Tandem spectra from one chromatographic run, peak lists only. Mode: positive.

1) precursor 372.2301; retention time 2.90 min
m/z & relative abundance \\
138.091 & 142 \\
170.118 & 166 \\
171.149 & 423 \\
188.053 & 999 \\
189.056 & 133 \\
199.144 & 252 \\
205.079 & 479 \\
273.162 & 187 \\
356.218 & 272 \\
356.716 & 119 \\

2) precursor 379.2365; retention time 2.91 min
m/z & relative abundance \\
138.091 & 191 \\
156.101 & 213 \\
185.164 & 259 \\
188.052 & 999 \\
189.056 & 154 \\
205.078 & 428 \\
209.115 & 204 \\
363.225 & 245 \\
377.261 & 368 \\
379.235 & 447 \\

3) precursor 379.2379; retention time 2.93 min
m/z & relative abundance \\
138.091 & 117 \\
170.118 & 127 \\
171.149 & 249 \\
188.053 & 999 \\
199.144 & 131 \\
205.080 & 371 \\
280.170 & 115 \\
363.225 & 296 \\
363.726 & 127 \\
379.238 & 301 \\

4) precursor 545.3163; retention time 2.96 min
m/z & relative abundance \\
154.121 & 143 \\
171.149 & 159 \\
188.053 & 999 \\
199.144 & 262 \\
205.080 & 326 \\
280.172 & 154 \\
363.225 & 268 \\
379.239 & 381 \\
379.741 & 256 \\
380.234 & 141 \\

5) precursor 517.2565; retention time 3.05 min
m/z & relative abundance \\
150.091 & 999 \\
156.139 & 414 \\
170.098 & 265 \\
184.134 & 575 \\
188.053 & 354 \\
215.119 & 353 \\
386.245 & 432 \\
414.719 & 390 \\
428.716 & 359 \\
517.260 & 326 \\

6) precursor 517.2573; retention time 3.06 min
m/z & relative abundance \\
150.092 & 999 \\
156.138 & 664 \\
170.098 & 243 \\
184.133 & 498 \\
188.054 & 313 \\
205.078 & 253 \\
231.079 & 263 \\
414.721 & 415 \\
428.716 & 268 \\
517.256 & 295 \\

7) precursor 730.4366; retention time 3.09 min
m/z & relative abundance \\
138.091 & 285 \\
154.123 & 559 \\
304.154 & 353 \\
310.200 & 351 \\
336.180 & 958 \\
458.253 & 999 \\
459.258 & 269 \\
521.321 & 417 \\
553.396 & 296 \\
701.446 & 809 \\

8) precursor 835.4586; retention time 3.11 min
m/z & relative abundance \\
164.108 & 798 \\
221.129 & 281 \\
246.112 & 151 \\
249.124 & 288 \\
275.177 & 130 \\
317.183 & 186 \\
321.181 & 180 \\
706.375 & 378 \\
707.384 & 142 \\
835.459 & 999 \\

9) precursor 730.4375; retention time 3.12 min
m/z & relative abundance \\
138.091 & 243 \\
154.123 & 448 \\
186.148 & 312 \\
304.155 & 278 \\
310.202 & 314 \\
336.180 & 999 \\
458.254 & 899 \\
521.321 & 385 \\
553.399 & 237 \\
701.446 & 660 \\

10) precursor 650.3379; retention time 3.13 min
m/z & relative abundance \\
128.143 & 125 \\
168.102 & 143 \\
200.129 & 532 \\
201.131 & 93 \\
279.169 & 268 \\
285.181 & 999 \\
286.185 & 127 \\
446.265 & 404 \\
447.266 & 105 \\
650.340 & 171 \\

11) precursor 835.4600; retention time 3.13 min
m/z & relative abundance \\
164.107 & 830 \\
165.110 & 213 \\
218.118 & 180 \\
221.128 & 389 \\
246.113 & 173 \\
249.123 & 264 \\
402.201 & 179 \\
706.380 & 366 \\
707.384 & 235 \\
835.460 & 999 \\

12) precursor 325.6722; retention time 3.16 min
m/z & relative abundance \\
134.096 & 176 \\
158.115 & 226 \\
168.102 & 130 \\
186.111 & 999 \\
187.115 & 91 \\
188.053 & 196 \\
200.127 & 89 \\
246.926 & 102 \\
260.199 & 97 \\
285.181 & 166 \\

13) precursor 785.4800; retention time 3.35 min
m/z & relative abundance \\
154.122 & 278 \\
186.147 & 154 \\
188.053 & 598 \\
205.079 & 342 \\
496.260 & 169 \\
497.262 & 138 \\
559.333 & 411 \\
753.437 & 289 \\
754.445 & 190 \\
783.560 & 999 \\

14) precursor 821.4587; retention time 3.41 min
m/z & relative abundance \\
138.091 & 56 \\
154.122 & 113 \\
188.051 & 71 \\
205.078 & 113 \\
464.260 & 62 \\
559.331 & 65 \\
562.357 & 53 \\
684.379 & 69 \\
819.446 & 104 \\
821.458 & 999 \\

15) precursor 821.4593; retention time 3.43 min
m/z & relative abundance \\
138.092 & 61 \\
154.121 & 117 \\
186.150 & 81 \\
188.064 & 84 \\
205.078 & 130 \\
549.288 & 46 \\
581.306 & 59 \\
686.386 & 45 \\
819.463 & 104 \\
821.460 & 999 \\

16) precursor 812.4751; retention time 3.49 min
m/z & relative abundance \\
141.102 & 80 \\
188.056 & 60 \\
547.344 & 59 \\
548.343 & 48 \\
559.335 & 49 \\
807.440 & 83 \\
808.451 & 360 \\
809.456 & 999 \\
810.459 & 689 \\
812.473 & 137 \\

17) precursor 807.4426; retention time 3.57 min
m/z & relative abundance \\
294.246 & 37 \\
491.236 & 42 \\
549.285 & 51 \\
581.300 & 67 \\
595.326 & 43 \\
788.447 & 37 \\
804.357 & 39 \\
804.443 & 52 \\
805.490 & 68 \\
807.441 & 999 \\

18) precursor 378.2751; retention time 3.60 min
m/z & relative abundance \\
164.145 & 107 \\
171.145 & 49 \\
188.050 & 96 \\
205.080 & 91 \\
206.165 & 62 \\
217.122 & 47 \\
248.173 & 70 \\
319.224 & 262 \\
346.246 & 97 \\
378.275 & 999 \\

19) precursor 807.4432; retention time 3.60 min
m/z & relative abundance \\
105.068 & 85 \\
188.059 & 43 \\
327.222 & 90 \\
335.211 & 40 \\
478.255 & 71 \\
491.231 & 53 \\
549.296 & 52 \\
581.311 & 60 \\
807.444 & 999 \\

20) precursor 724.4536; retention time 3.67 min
m/z & relative abundance \\
368.228 & 53 \\
437.242 & 98 \\
480.278 & 80 \\
637.419 & 162 \\
638.424 & 61 \\
662.456 & 61 \\
680.462 & 394 \\
681.471 & 123 \\
682.462 & 75 \\
724.454 & 999 \\

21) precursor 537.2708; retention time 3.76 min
m/z & relative abundance \\
154.087 & 57 \\
188.056 & 78 \\
230.990 & 48 \\
249.007 & 52 \\
289.274 & 50 \\
311.257 & 498 \\
312.259 & 97 \\
333.728 & 109 \\
334.230 & 71 \\
537.271 & 999 \\

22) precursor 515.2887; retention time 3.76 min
m/z & relative abundance \\
113.134 & 47 \\
127.040 & 44 \\
155.179 & 26 \\
191.003 & 40 \\
197.225 & 57 \\
271.264 & 102 \\
289.274 & 999 \\
290.276 & 233 \\
291.278 & 27 \\
386.245 & 23 \\

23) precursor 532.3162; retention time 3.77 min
m/z & relative abundance \\
204.178 & 69 \\
211.204 & 77 \\
212.204 & 70 \\
271.265 & 66 \\
285.238 & 115 \\
286.242 & 77 \\
289.273 & 999 \\
290.277 & 206 \\
291.280 & 79 \\
304.256 & 62 \\

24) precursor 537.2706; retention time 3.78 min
m/z & relative abundance \\
130.080 & 22 \\
188.050 & 29 \\
230.999 & 30 \\
311.255 & 513 \\
311.305 & 27 \\
312.261 & 120 \\
315.091 & 29 \\
333.728 & 35 \\
521.364 & 23 \\
537.271 & 999 \\

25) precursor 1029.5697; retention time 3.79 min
m/z & relative abundance \\
93.054 & 22 \\
141.164 & 21 \\
271.263 & 35 \\
289.274 & 999 \\
290.277 & 258 \\
291.280 & 24 \\
511.255 & 26 \\
515.288 & 223 \\
516.293 & 49 \\
517.280 & 26 \\

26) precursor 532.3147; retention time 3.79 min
m/z & relative abundance \\
127.038 & 65 \\
191.001 & 73 \\
211.209 & 59 \\
285.243 & 221 \\
286.249 & 55 \\
289.274 & 999 \\
290.277 & 254 \\
303.250 & 70 \\
311.256 & 108 \\
353.271 & 72 \\

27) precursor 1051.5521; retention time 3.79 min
m/z & relative abundance \\
230.992 & 60 \\
249.006 & 48 \\
289.273 & 88 \\
311.256 & 682 \\
312.259 & 140 \\
488.283 & 123 \\
533.327 & 65 \\
537.270 & 999 \\
538.273 & 369 \\
539.269 & 83 \\

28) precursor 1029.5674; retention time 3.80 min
m/z & relative abundance \\
141.162 & 22 \\
197.223 & 20 \\
271.263 & 32 \\
289.274 & 999 \\
290.277 & 200 \\
291.281 & 59 \\
515.287 & 222 \\
516.292 & 77 \\
517.285 & 23 \\

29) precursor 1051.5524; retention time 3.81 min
m/z & relative abundance \\
230.990 & 88 \\
289.272 & 88 \\
311.255 & 682 \\
312.259 & 117 \\
488.288 & 69 \\
489.292 & 53 \\
532.314 & 57 \\
537.270 & 999 \\
538.273 & 353 \\
539.272 & 118 \\

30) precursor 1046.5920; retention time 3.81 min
m/z & relative abundance \\
289.274 & 740 \\
290.276 & 248 \\
311.256 & 500 \\
515.284 & 246 \\
516.291 & 85 \\
532.314 & 532 \\
533.316 & 183 \\
534.315 & 99 \\
537.269 & 999 \\
538.273 & 78 \\

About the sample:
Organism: Cyanobacteria
Mass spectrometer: maXis
Title: Cyanobacteria Plate 32 33 34
